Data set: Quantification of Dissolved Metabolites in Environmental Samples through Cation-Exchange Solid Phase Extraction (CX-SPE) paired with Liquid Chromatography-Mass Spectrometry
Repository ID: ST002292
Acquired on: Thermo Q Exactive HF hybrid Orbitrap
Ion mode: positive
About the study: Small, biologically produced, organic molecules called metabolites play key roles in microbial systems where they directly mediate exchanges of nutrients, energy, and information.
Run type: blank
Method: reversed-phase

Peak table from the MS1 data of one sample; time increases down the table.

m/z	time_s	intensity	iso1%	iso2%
94.546	717	1.5e5	-	-
352.322	718	1.5e5	26	-
247.013	718	6.6e4	-	-
111.021	718	4.7e5	-	-
91.030	718	1.4e5	-	-
326.306	719	7.9e4	-	-
188.564	719	2.5e5	-	-
377.248	719	1.5e5	23	-
353.121	720	6.7e4	-	-
286.942	721	2.2e5	-	-
124.041	721	8.7e4	-	-
123.046	721	3.3e5	-	-
423.244	721	6.6e4	-	-
209.043	722	2.4e5	-	-
111.021	723	4.7e5	-	-
110.522	723	4.3e5	-	-
307.911	723	7.5e4	-	-
102.092	724	1.8e5	-	-
95.050	724	1.8e5	-	-
406.217	724	4.2e5	34	-
451.275	724	1.2e5	-	-
109.023	725	3.1e5	-	-
356.317	726	1.0e5	-	-
359.316	726	1.7e5	-	-
310.311	726	9.3e4	-	-
260.675	726	3.8e5	28	-
240.162	726	3.4e5	28	-
367.246	726	8.6e4	-	-
443.269	727	1.1e5	28	-
111.021	728	4.7e5	-	-
479.097	728	1.7e5	-	-
94.546	728	1.2e5	-	-
102.092	728	1.7e5	-	-
124.042	729	8.5e4	-	-
102.092	731	1.7e5	-	-
308.295	731	1.1e5	20	-
354.337	732	1.3e5	26	-
225.030	733	1.9e5	-	-
520.313	733	7.3e4	-	-
505.391	734	6.7e4	63	-
102.092	734	1.8e5	-	-
384.327	734	8.7e4	30	-
212.033	734	8.5e4	-	-
271.275	735	3.5e5	21	-
423.244	735	9.5e4	39	-
451.275	735	4.5e5	37	6
427.369	736	1.2e5	29	-
505.322	736	7.1e4	33	-
102.092	736	1.7e5	-	-
263.612	736	6.9e4	-	-
94.546	737	1.2e5	-	-
124.042	737	8.8e4	-	-
102.041	737	8.3e4	-	-
111.021	737	5.0e5	-	-
479.097	738	2.2e5	33	14
102.092	739	1.6e5	-	-
310.311	742	4.7e5	25	-
102.092	744	1.6e5	-	-
95.050	744	1.3e5	-	-
111.021	747	4.9e5	-	-
188.564	749	2.5e5	-	-
224.012	749	1.2e5	-	-
462.344	750	8.7e4	-	-
334.311	750	7.9e4	-	-
554.177	751	2.3e5	39	21
371.102	751	6.6e4	-	-
102.092	751	1.7e5	-	-
236.173	752	6.8e4	-	-
209.988	754	9.4e4	-	-
124.041	754	8.1e4	-	-
405.280	755	1.4e5	24	-
209.154	755	9.7e4	-	-
226.181	755	2.6e5	14	-
431.385	755	1.6e5	27	-
408.309	755	9.6e4	-	-
384.327	756	3.9e5	25	-
298.311	757	1.1e5	25	-
508.422	758	1.4e5	26	-
336.327	758	1.8e5	-	-
94.547	759	7.8e4	-	-
181.048	759	1.5e5	-	-
324.327	759	7.2e4	-	-
102.027	760	6.8e4	-	-
123.545	760	1.4e5	-	-
395.278	761	4.2e5	22	-
390.322	761	9.0e4	-	-
124.042	761	8.8e4	-	-
283.264	761	8.4e4	-	-
91.030	761	1.6e5	-	-
123.551	762	1.1e5	-	-
431.385	762	2.1e5	24	-
209.154	762	1.3e5	-	-
326.841	762	6.8e4	-	-
244.191	762	3.4e5	13	-
226.181	762	3.0e5	13	-
464.396	762	2.5e5	27	-
138.996	762	1.6e5	-	-
384.348	762	1.3e5	36	-
408.309	762	1.1e5	31	-
198.186	762	7.7e4	-	-
188.564	763	2.2e5	-	-
326.379	763	1.1e5	-	-
124.042	763	7.9e4	-	-
410.364	765	9.4e4	-	-
336.327	765	5.0e5	21	-
91.030	767	1.6e5	-	-
420.369	767	2.4e5	24	-
534.438	767	7.9e4	-	-
124.544	767	4.6e5	-	-
188.564	768	2.2e5	-	-
324.327	768	7.7e4	-	-
102.092	769	1.5e5	-	-
490.411	771	1.2e5	39	-
378.222	771	1.0e5	33	-
386.342	772	3.0e5	29	-
326.379	774	1.5e5	25	-
421.293	775	2.4e5	22	-
371.316	775	1.0e5	25	-
416.338	775	1.1e5	-	-
446.385	776	1.5e5	34	-
102.092	778	1.6e5	-	-
102.092	782	1.9e5	-	-
510.280	782	2.7e5	39	-
555.338	782	9.6e4	42	-
527.307	782	7.7e4	-	-
94.546	783	1.2e5	-	-
453.293	784	7.4e4	-	-
321.316	784	3.8e5	28	-
422.295	784	2.1e5	21	-
383.400	784	1.7e5	28	-
463.322	784	1.3e5	28	-
360.324	784	1.3e5	30	-
288.040	784	6.7e4	-	-
143.061	784	2.4e5	-	-
91.030	784	1.6e5	-	-
237.661	784	9.9e4	-	-
114.559	784	9.7e4	-	-
188.564	785	1.9e5	-	-
95.050	785	1.5e5	-	-
222.569	785	8.7e4	-	-
413.267	785	1.6e5	25	-
436.343	785	1.3e5	35	-
113.036	785	7.7e4	-	-
124.041	785	7.6e4	-	-
392.238	786	2.2e5	36	-
628.196	787	1.8e5	45	39
130.522	788	8.2e4	-	-
124.041	788	6.7e4	-	-
222.571	789	6.6e4	-	-
209.077	789	8.3e4	-	-
130.534	790	1.9e5	-	-
423.309	792	1.7e5	30	-
352.358	792	8.7e4	-	-
492.427	792	7.1e4	37	-
188.564	794	1.8e5	11	-
95.050	795	1.1e5	-	-
448.401	797	7.3e4	-	-
188.564	797	1.9e5	-	-
124.041	799	7.1e4	-	-
94.547	801	8.1e4	-	-
124.042	802	6.8e4	-	-
91.030	803	1.7e5	-	-
102.092	808	1.8e5	-	-
122.060	808	2.0e5	-	-
419.316	808	1.5e5	29	-
188.564	809	2.0e5	-	-
188.564	811	1.9e5	-	-
91.030	811	1.6e5	-	-
124.041	813	6.7e4	-	-
102.092	813	1.5e5	-	-
216.097	813	1.1e5	-	-
188.564	814	2.0e5	-	-
94.546	814	1.0e5	-	-
205.017	815	1.7e5	-	-
102.092	816	1.7e5	-	-
104.037	817	6.8e4	-	-
91.030	817	1.5e5	-	-
188.564	819	1.9e5	-	-
433.332	819	7.8e4	-	-
702.215	820	1.5e5	56	41
102.092	822	1.7e5	-	-
112.018	822	2.6e5	-	-
368.154	823	1.2e5	20	-
91.030	826	1.6e5	-	-
447.348	831	6.7e4	-	-
553.391	831	1.2e5	38	-
576.467	831	8.5e4	32	-
188.564	833	1.4e5	-	-
91.030	834	1.5e5	-	-
91.030	836	1.6e5	-	-
95.050	837	1.1e5	-	-
368.389	837	1.3e5	24	-
188.564	838	1.5e5	-	-
91.030	838	1.6e5	-	-
670.469	841	7.7e4	43	-
509.505	842	7.7e4	-	-
91.030	843	1.7e5	-	-
188.564	844	1.3e5	-	-
91.030	846	1.6e5	-	-
776.234	847	1.1e5	68	51
